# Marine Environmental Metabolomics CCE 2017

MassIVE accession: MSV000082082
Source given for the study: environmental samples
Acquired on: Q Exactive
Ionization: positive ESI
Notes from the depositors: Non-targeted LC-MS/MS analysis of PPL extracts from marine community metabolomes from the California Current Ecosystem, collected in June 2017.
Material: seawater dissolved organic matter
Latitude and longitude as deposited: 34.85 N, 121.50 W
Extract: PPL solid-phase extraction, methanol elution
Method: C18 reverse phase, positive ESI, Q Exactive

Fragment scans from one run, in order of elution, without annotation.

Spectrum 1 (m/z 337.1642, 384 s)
strong (>30%): 231.139 245.154 273.149 291.159 301.143 319.154 337.163
medium (5-30%): 95.086 107.085 109.065 119.086 121.102 133.101 135.081 145.101 157.101 159.117 161.097 171.117 173.097 173.133 175.112 185.132 187.112 189.128 191.107 199.112 203.107 213.128 217.122 227.143 255.138 259.133 277.143 301.180 319.191

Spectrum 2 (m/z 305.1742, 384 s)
strong (>30%): 199.112 243.138 287.164 305.174
medium (5-30%): 99.044 107.086 109.065 119.086 121.065 133.101 135.081 145.101 147.081 157.102 159.081 159.117 171.081 171.117 173.133 183.117 185.133 187.112 189.128 199.148 203.106 213.128 215.107 231.138 241.122 241.159 245.154 247.133 259.134 259.169 269.153 287.129

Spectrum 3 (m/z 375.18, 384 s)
strong (>30%): 357.169 375.179
medium (5-30%): 81.070 83.049 93.070 95.086 105.070 107.086 109.101 119.085 123.080 133.101 135.081 145.101 157.102 159.081 159.117 161.096 171.117 183.117 187.112 197.132 199.112 209.133 211.112 241.123 269.153 283.169 293.154 311.164 329.139 329.175 339.159 339.197 357.132 357.208

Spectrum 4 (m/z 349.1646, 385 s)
strong (>30%): 285.148 303.159 313.143 331.154 349.163
medium (5-30%): 95.085 107.086 119.085 121.101 123.081 133.101 135.080 145.101 157.101 159.117 161.096 171.117 173.096 173.133 183.117 197.133 211.112 211.148 225.128 229.124 239.143 241.159 243.138 257.154 267.138 271.133 285.184 289.143 299.102 313.180 331.190

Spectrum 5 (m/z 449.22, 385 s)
strong (>30%): 93.070 95.049 95.086 107.086 109.065 109.101 119.086 121.101 123.081 133.101 135.081 145.101 147.080 149.096 151.076 157.102 159.117 161.096 173.096 175.112 187.112 191.107 215.106 227.107 267.138 339.197 367.191 385.160 385.209 395.186 403.174 413.157 413.200 431.168 431.213 447.346

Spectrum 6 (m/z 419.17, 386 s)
strong (>30%): 86.097 93.070 95.049 95.086 107.086 109.065 109.101 119.086 121.101 123.081 128.107 133.101 135.081 145.101 149.096 157.101 159.117 159.149 161.096 171.117 177.091 183.117 185.096 189.091 267.138 283.170 309.148 309.184 327.159 337.179 355.158 355.189 373.159 383.187 401.150 401.203

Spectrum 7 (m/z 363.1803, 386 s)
strong (>30%): 299.164 327.159 345.170 363.181
medium (5-30%): 95.049 107.086 119.086 133.101 135.081 145.101 157.101 159.117 161.096 171.117 173.096 183.117 197.133 205.122 211.148 213.128 215.108 229.123 239.143 243.138 253.158 257.154 271.137 271.168 281.154 285.148 299.128 303.159 309.148 317.138 317.175 345.133

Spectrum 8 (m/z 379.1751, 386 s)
strong (>30%): 315.159 361.165 379.173
medium (5-30%): 95.086 105.070 107.085 109.065 119.086 123.081 133.101 143.085 145.101 147.080 157.101 159.117 161.096 171.117 173.097 187.112 189.091 213.128 215.107 241.123 255.138 269.154 271.169 273.148 275.163 287.163 297.148 301.143 319.154 325.143 333.170 343.154 361.202

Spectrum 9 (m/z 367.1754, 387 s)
strong (>30%): 107.086 109.065 119.086 121.101 133.102 135.081 145.101 159.116 161.097 171.117 173.096 187.113 191.107 229.123 243.138 257.153 285.148 289.142 303.159 313.143 321.170 331.153 331.191 349.165 349.203 367.173
medium (5-30%): 149.096 157.101 163.076 173.133 201.128 215.143 257.118 275.130 275.160 307.154

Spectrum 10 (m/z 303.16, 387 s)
strong (>30%): 257.154 303.158
medium (5-30%): 93.070 95.049 95.086 97.065 107.086 119.085 121.065 131.086 133.101 143.086 145.101 157.101 159.117 161.096 169.101 171.117 173.096 183.117 185.132 197.133 201.127 215.107 215.144 225.128 229.122 229.158 239.143 243.137 257.118 261.148 267.138 285.115 285.149 285.185

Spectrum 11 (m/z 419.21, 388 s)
strong (>30%): 93.070 95.049 105.070 107.086 109.065 119.086 121.101 133.101 135.081 145.101 149.096 157.101 159.081 159.117 171.117 173.096 225.128 239.144 267.138 281.153 295.132 295.169 309.148 309.185 313.143 327.159 337.143 337.180 355.154 355.193 373.162 373.208 383.141 383.188 401.150 401.203

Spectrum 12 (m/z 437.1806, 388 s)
strong (>30%): 81.070 93.070 95.049 95.085 105.070 107.086 109.065 109.101 114.091 119.086 123.081 131.118 133.101 135.117 143.086 145.102 157.101 171.117 173.096 175.144 199.181 241.123 313.143 327.159 355.154 355.192 373.161 373.205 391.175 401.158 401.197 419.161 419.212
medium (5-30%): 97.065 183.117 185.133

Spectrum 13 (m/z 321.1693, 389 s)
strong (>30%): 257.154 275.164 303.159 321.169
medium (5-30%): 105.070 107.086 109.065 117.102 119.086 123.080 133.101 135.080 145.101 157.101 159.117 161.097 171.117 173.097 173.133 175.112 187.112 197.133 201.127 211.149 215.107 215.143 217.122 229.123 229.158 243.138 253.228 257.119 261.148 275.128 285.148 303.122

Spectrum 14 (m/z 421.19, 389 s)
strong (>30%): 93.070 95.086 107.086 109.065 109.101 119.086 123.081 131.086 133.102 159.117 171.117 197.132 311.164 329.176 339.159 343.155 357.170 357.208 375.181 385.163 389.159 403.171 403.215
medium (5-30%): 81.070 83.050 105.070 135.081 145.101 157.101 173.097 199.112 211.112 229.123 255.138 269.155 297.148

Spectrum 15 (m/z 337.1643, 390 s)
strong (>30%): 273.149 319.154 337.163
medium (5-30%): 95.085 107.086 109.065 109.101 119.086 133.102 135.080 145.101 157.101 159.117 161.096 171.117 173.096 175.112 185.133 187.112 189.091 189.127 191.107 199.148 203.107 213.128 217.123 227.144 231.138 245.154 255.138 259.133 277.144 291.159 301.143 301.180 319.191

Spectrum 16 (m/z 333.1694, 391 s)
strong (>30%): 287.164 315.159 333.169
medium (5-30%): 95.049 95.085 105.070 107.085 109.065 119.086 121.101 133.101 135.080 145.101 157.102 159.117 171.117 173.096 183.117 185.133 187.112 197.133 213.126 227.106 227.143 241.122 241.159 243.138 245.155 255.137 269.154 273.149 287.128 287.200 297.148 315.122 315.196

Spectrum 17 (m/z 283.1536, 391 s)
strong (>30%): 107.086 113.060 125.096 155.107 181.086 181.122 223.133 225.112 265.143
medium (5-30%): 95.086 97.065 111.081 113.096 119.085 121.101 123.080 129.055 133.101 135.117 137.096 139.039 147.080 153.091 159.117 161.096 163.112 165.091 177.128 189.091 195.138 205.122 207.102 219.138 247.133 265.180 283.152

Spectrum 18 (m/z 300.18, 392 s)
strong (>30%): 155.107 223.133 265.143 283.154
medium (5-30%): 95.085 97.065 107.086 113.060 113.096 123.081 125.096 181.086 181.122 205.123 207.102 225.112 247.133
weak (<5%): 83.086 85.029 111.044 111.080 121.101 129.054 135.117 137.096 139.039 153.091 161.096 163.112 165.091 177.127 179.107 189.091 195.138 219.138 239.163

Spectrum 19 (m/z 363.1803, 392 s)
strong (>30%): 345.170 363.180
medium (5-30%): 81.070 95.086 107.086 109.065 119.086 133.101 145.101 157.101 159.117 161.096 169.102 171.117 175.112 183.117 211.112 211.147 213.128 215.107 225.128 229.123 239.143 243.138 253.159 257.153 271.169 281.153 285.149 299.128 299.164 303.159 317.139 317.175 327.159 345.132

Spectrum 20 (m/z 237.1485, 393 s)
strong (>30%): 237.149
medium (5-30%): 135.080 159.117 163.076 177.128 181.086 219.138
weak (<5%): 81.070 83.049 85.029 93.070 95.049 99.044 105.070 107.086 109.065 111.080 119.086 121.065 121.101 131.086 133.101 135.117 137.060 139.075 144.094 145.101 149.096 151.075 153.091 161.096 173.133 177.091 191.107 191.143 201.127

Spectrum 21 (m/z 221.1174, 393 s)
strong (>30%): 85.029 161.096 165.055 203.107
medium (5-30%): 83.049 133.101 137.096 163.076 221.117
weak (<5%): 91.054 93.070 105.070 107.086 109.101 119.086 131.085 135.081 137.060 143.086 146.073 147.117 157.101 175.076 175.112 175.149 179.107 193.122 203.144

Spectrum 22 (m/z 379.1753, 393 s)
strong (>30%): 269.154 287.163 297.148 315.159 333.170 343.154 361.164 379.173
medium (5-30%): 81.070 93.070 107.086 109.065 119.085 133.101 135.081 145.102 157.101 159.117 161.097 171.117 175.112 185.133 187.112 213.129 215.107 217.123 225.128 227.143 241.122 255.138 271.169 273.149 297.185 315.195 319.154 343.191

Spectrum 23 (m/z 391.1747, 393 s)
strong (>30%): 107.085 109.065 119.085 121.101 123.081 133.101 145.101 157.101 159.117 171.117 172.097 183.117 189.125 199.112 213.128 217.123 255.139 257.154 257.183 269.153 283.169 301.179 311.164 315.159 325.248 329.139 329.175 339.159 347.186 357.170 375.138 375.180
medium (5-30%): 81.070 95.086 197.133 227.143

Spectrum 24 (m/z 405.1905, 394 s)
strong (>30%): 387.181 405.190
medium (5-30%): 93.070 95.086 100.100 105.070 107.086 109.065 119.086 131.086 133.101 145.101 147.080 157.102 159.081 159.117 171.117 173.096 175.112 183.117 187.112 197.133 211.112 253.159 257.154 267.138 281.153 295.169 299.164 313.180 323.164 327.159 341.175 345.171 359.187 369.170

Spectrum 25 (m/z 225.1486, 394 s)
strong (>30%): 121.101 207.138
medium (5-30%): 149.096 161.133 179.143 225.149
weak (<5%): 81.070 83.049 85.029 93.070 95.086 105.070 107.086 109.065 109.101 119.086 123.080 123.117 133.101 137.133 147.117 151.075 165.091 165.127 167.107 181.122 189.127

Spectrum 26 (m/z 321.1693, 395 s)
strong (>30%): 275.164 303.159 321.169
medium (5-30%): 93.070 95.086 105.070 107.086 109.065 119.086 123.080 133.102 143.086 145.101 147.117 157.101 159.117 161.096 171.117 173.096 175.111 187.112 187.148 189.127 201.127 203.106 215.108 215.144 229.123 229.158 243.138 257.154 259.170 261.148 275.128 285.149 303.124

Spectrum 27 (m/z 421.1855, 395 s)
strong (>30%): 357.170 403.172 421.180
medium (5-30%): 93.070 95.086 97.065 105.070 107.086 109.064 119.085 121.065 121.102 133.101 137.096 145.101 149.096 159.117 171.117 173.097 173.133 175.112 177.091 183.117 199.112 211.112 269.154 311.163 315.159 329.175 339.164 339.193 343.154 375.180 385.161 385.203 403.215

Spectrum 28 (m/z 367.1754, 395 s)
strong (>30%): 107.086 109.065 119.086 159.117 243.138 257.153 285.148 303.159 321.170 331.154 349.165 367.178
medium (5-30%): 95.049 95.086 121.101 123.080 135.080 145.102 149.096 157.101 161.096 171.116 175.112 187.111 197.133 215.108 215.144 229.122 261.149 271.132 275.164 285.184 289.143 313.143 331.191 349.203

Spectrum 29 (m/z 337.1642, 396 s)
strong (>30%): 185.133 231.138 245.154 273.149 291.159 301.143 319.154 337.163
medium (5-30%): 95.086 105.070 107.086 109.065 119.086 121.101 123.081 133.102 137.096 145.101 147.117 149.096 157.101 159.117 171.117 187.112 187.149 189.127 203.106 213.128 217.123 227.143 255.138 257.154 259.133 273.185 301.179 319.190

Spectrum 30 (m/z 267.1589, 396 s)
strong (>30%): 93.070 109.101 111.044 145.101 173.096 189.128 191.107 207.138 209.117 249.148
medium (5-30%): 81.070 95.086 97.101 99.081 105.070 107.086 109.065 111.081 119.086 121.101 133.101 135.117 147.080 147.117 155.107 161.133 163.112 165.091 171.117 181.123 203.144 213.127 221.117 221.153 231.138 267.157

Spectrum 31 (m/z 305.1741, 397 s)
strong (>30%): 227.143 245.154 287.164 305.174
medium (5-30%): 105.070 107.086 119.086 131.086 133.101 145.102 157.101 159.117 161.096 171.117 173.097 175.112 185.097 185.133 187.112 199.112 199.148 201.127 203.106 209.133 213.128 217.122 229.122 241.123 241.159 245.116 247.133 259.132 259.169 261.146 269.154 287.129

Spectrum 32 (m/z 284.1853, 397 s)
strong (>30%): 111.044 191.107 209.117 249.148 267.159
medium (5-30%): 93.070 95.086 99.081 105.070 107.086 109.065 109.101 119.086 121.101 135.117 145.101 147.117 155.107 161.133 163.112 167.107 173.096 181.122 189.127 207.138 213.128 231.138 266.183
weak (<5%): 79.055 81.070 97.101 111.081 133.101 135.081 203.143 221.154

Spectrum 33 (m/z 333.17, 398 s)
strong (>30%): 269.153 287.164 315.159 333.169
medium (5-30%): 95.085 105.070 107.086 119.086 121.101 133.101 143.086 145.101 149.096 157.101 159.117 161.096 171.117 173.132 183.117 185.133 195.117 199.148 213.127 227.143 231.138 241.158 255.138 259.169 269.190 273.148 273.183 287.200 297.148 297.185 315.124 315.196

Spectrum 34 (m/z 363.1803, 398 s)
strong (>30%): 299.164 345.170 363.179
medium (5-30%): 93.070 105.070 107.086 109.065 133.101 135.080 145.101 157.101 161.096 171.117 173.096 175.112 183.117 185.133 187.112 197.133 199.112 211.148 215.108 239.144 243.138 253.158 257.153 271.168 281.154 285.149 299.128 303.159 309.148 317.138 317.175 327.159 345.133

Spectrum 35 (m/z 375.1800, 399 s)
strong (>30%): 375.179
medium (5-30%): 93.070 95.049 95.086 105.070 107.086 109.065 119.086 139.076 145.101 149.096 157.101 159.081 159.117 161.096 171.117 185.133 187.112 199.112 255.138 265.158 269.153 283.133 283.169 293.154 297.148 311.164 311.200 315.158 329.175 329.212 339.165 339.192 357.132 357.170 357.207

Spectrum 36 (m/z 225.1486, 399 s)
strong (>30%): 85.029 107.086 109.101 121.101 123.117 125.096 167.107 207.138 225.149
medium (5-30%): 81.070 83.049 83.086 93.070 95.086 99.044 105.070 109.065 119.086 123.081 127.112 133.101 137.096 139.112 147.117 149.096 151.075 155.107 161.097 161.133 165.091 165.127 179.107 183.138 189.128
weak (<5%): 91.054 97.065

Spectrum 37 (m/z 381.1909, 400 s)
strong (>30%): 81.070 95.086 107.085 109.065 119.086 121.101 123.080 133.102 145.101 157.101 159.117 165.091 171.117 175.112 187.112 201.127 217.123 229.123 235.133 257.153 271.169 275.164 281.154 299.164 303.160 317.138 317.175 327.159 335.186 345.133 345.170 363.143 363.181 381.191
medium (5-30%): 161.096 243.138

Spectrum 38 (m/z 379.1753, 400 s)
strong (>30%): 297.148 315.159 343.154 361.165 379.174
medium (5-30%): 93.070 95.086 105.070 107.086 109.101 119.086 121.101 133.101 135.081 145.102 149.096 157.102 159.117 161.097 171.117 173.097 175.112 185.133 187.112 199.112 227.142 255.137 269.154 273.149 287.163 301.144 319.153 325.144 333.170 343.192 361.202

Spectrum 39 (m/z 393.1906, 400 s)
strong (>30%): 329.175 357.170 375.181 393.189
medium (5-30%): 95.049 95.086 107.086 109.065 119.086 123.080 133.102 135.081 145.101 157.102 159.117 161.096 171.117 173.097 175.112 185.132 187.112 191.107 199.112 227.144 241.159 255.138 269.154 283.169 301.180 311.164 315.159 329.138 339.159 347.187 361.163 375.134

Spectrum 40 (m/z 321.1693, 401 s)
strong (>30%): 257.154 275.164 303.159 321.169
medium (5-30%): 93.070 105.070 107.086 109.065 119.086 121.101 123.081 133.102 135.081 145.101 147.117 157.102 159.081 159.117 161.096 171.117 173.096 173.133 175.112 187.111 197.133 201.128 203.107 215.144 229.123 229.159 243.138 245.116 261.149 275.128 285.148 303.123
